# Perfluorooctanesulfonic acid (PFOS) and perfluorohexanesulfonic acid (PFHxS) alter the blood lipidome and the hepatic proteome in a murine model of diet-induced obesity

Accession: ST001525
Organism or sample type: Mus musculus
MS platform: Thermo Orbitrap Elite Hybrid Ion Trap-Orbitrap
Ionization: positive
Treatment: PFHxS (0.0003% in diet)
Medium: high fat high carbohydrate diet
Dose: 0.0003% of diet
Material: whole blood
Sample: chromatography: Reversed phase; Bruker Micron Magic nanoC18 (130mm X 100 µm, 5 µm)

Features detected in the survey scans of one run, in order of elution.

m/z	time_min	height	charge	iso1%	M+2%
452.871	15.21	2.2e3	-	-	-
454.867	15.21	1.5e3	-	-	-
450.873	15.21	7.5e2	-	-	-
436.880	15.21	6.8e2	-	-	-
702.803	15.26	7.3e2	-	-	-
540.160	15.26	7.2e2	-	-	-
736.843	15.32	1.5e3	-	-	-
1059.791	15.32	7.5e2	-	-	-
844.795	15.32	7.1e2	-	-	-
527.069	15.32	6.8e2	-	-	-
1053.774	15.32	6.7e2	-	-	-
651.866	15.34	1.7e3	-	-	-
832.821	15.34	1.4e3	-	-	-
742.800	15.34	7.2e2	-	-	-
395.062	15.41	6.8e2	-	-	-
872.818	15.44	9.7e2	-	-	-
418.033	15.44	7.0e2	-	-	-
974.813	15.52	1.0e3	-	-	-
522.113	15.52	6.5e2	-	-	-
360.032	15.55	7.3e2	-	-	-
469.081	15.67	7.4e2	-	-	-
573.850	15.67	6.8e2	-	-	-
708.820	15.71	8.6e2	-	-	-
430.888	15.78	6.0e3	-	-	-
428.891	15.78	3.6e3	-	-	-
434.882	15.78	2.2e3	-	-	-
968.797	15.83	6.5e2	-	-	-
594.852	15.85	7.2e2	-	-	-
356.073	15.99	1.7e3	-	-	-
428.891	16.20	3.6e3	-	-	-
452.870	16.22	1.6e3	-	-	-
450.873	16.22	9.9e2	-	-	-
392.288	16.35	8.2e2	-	-	-
432.885	16.48	7.1e3	-	-	-
428.891	16.48	4.8e3	1	9	-
452.870	16.48	2.3e3	-	-	-
454.867	16.48	1.7e3	-	-	-
648.849	16.48	7.1e2	-	-	-
670.174	16.51	8.2e2	-	-	-
424.306	16.54	7.0e2	-	-	-
430.888	16.56	1.0e4	-	-	-
434.882	16.56	3.6e3	-	-	-
433.889	16.56	1.1e3	-	-	-
436.879	16.56	7.8e2	-	-	-
582.103	16.56	6.9e2	-	-	-
617.137	16.61	7.2e2	-	-	-
614.179	16.61	7.0e2	-	-	-
450.873	16.67	1.4e3	-	-	-
431.892	16.67	1.0e3	-	-	-
689.158	16.74	8.1e2	1	54	-
357.189	16.77	6.6e2	-	-	-
540.159	16.79	9.1e2	-	-	-
787.781	16.81	7.9e2	-	-	-
560.872	16.85	2.3e3	-	-	-
356.073	16.85	2.3e3	-	-	-
645.849	16.85	2.2e3	-	-	-
781.824	16.85	1.7e3	-	-	-
469.329	16.85	7.6e2	-	-	-
566.812	16.85	7.1e2	-	-	-
839.783	16.85	6.7e2	-	-	-
787.841	16.88	1.8e3	-	-	-
582.103	16.88	6.7e2	-	-	-
685.845	16.90	7.6e2	-	-	-
821.821	16.90	7.3e2	-	-	-
687.201	16.92	6.6e2	-	-	-
815.214	16.95	7.8e2	-	-	-
424.897	16.97	8.0e2	-	-	-
816.215	16.97	6.9e2	-	-	-
419.316	17.00	8.5e2	-	-	-
371.316	17.08	1.2e3	-	-	-
430.888	17.10	8.8e3	-	-	-
428.891	17.10	4.2e3	-	-	-
452.870	17.10	2.1e3	-	-	-
454.867	17.10	1.7e3	-	-	-
450.873	17.10	9.8e2	-	-	-
433.889	17.10	7.9e2	-	-	-
389.178	17.19	1.5e3	-	-	-
356.074	17.24	1.9e3	-	-	-
1008.794	17.29	7.0e2	-	-	-
360.032	17.36	7.1e2	-	-	-
703.808	17.41	6.5e2	-	-	-
350.187	17.45	7.4e2	-	-	-
356.073	17.47	1.9e3	-	-	-
393.209	17.47	1.6e3	-	-	-
866.802	17.52	8.0e2	-	-	-
452.881	17.55	2.6e3	1	18	-
481.834	17.55	9.2e2	-	-	-
594.852	17.55	8.6e2	-	-	-
359.064	17.55	7.3e2	-	-	-
566.812	17.55	6.8e2	-	-	-
464.894	17.57	9.5e2	-	-	-
730.827	17.63	1.2e3	-	-	-
469.329	17.63	8.2e2	-	-	-
527.069	17.66	7.6e2	-	-	-
385.292	17.66	7.3e2	-	-	-
521.118	17.73	7.6e2	-	-	-
379.916	17.78	9.8e2	-	-	-
363.163	17.80	7.5e2	-	-	-
430.914	17.86	2.8e3	-	-	-
369.122	17.86	1.1e3	-	-	-
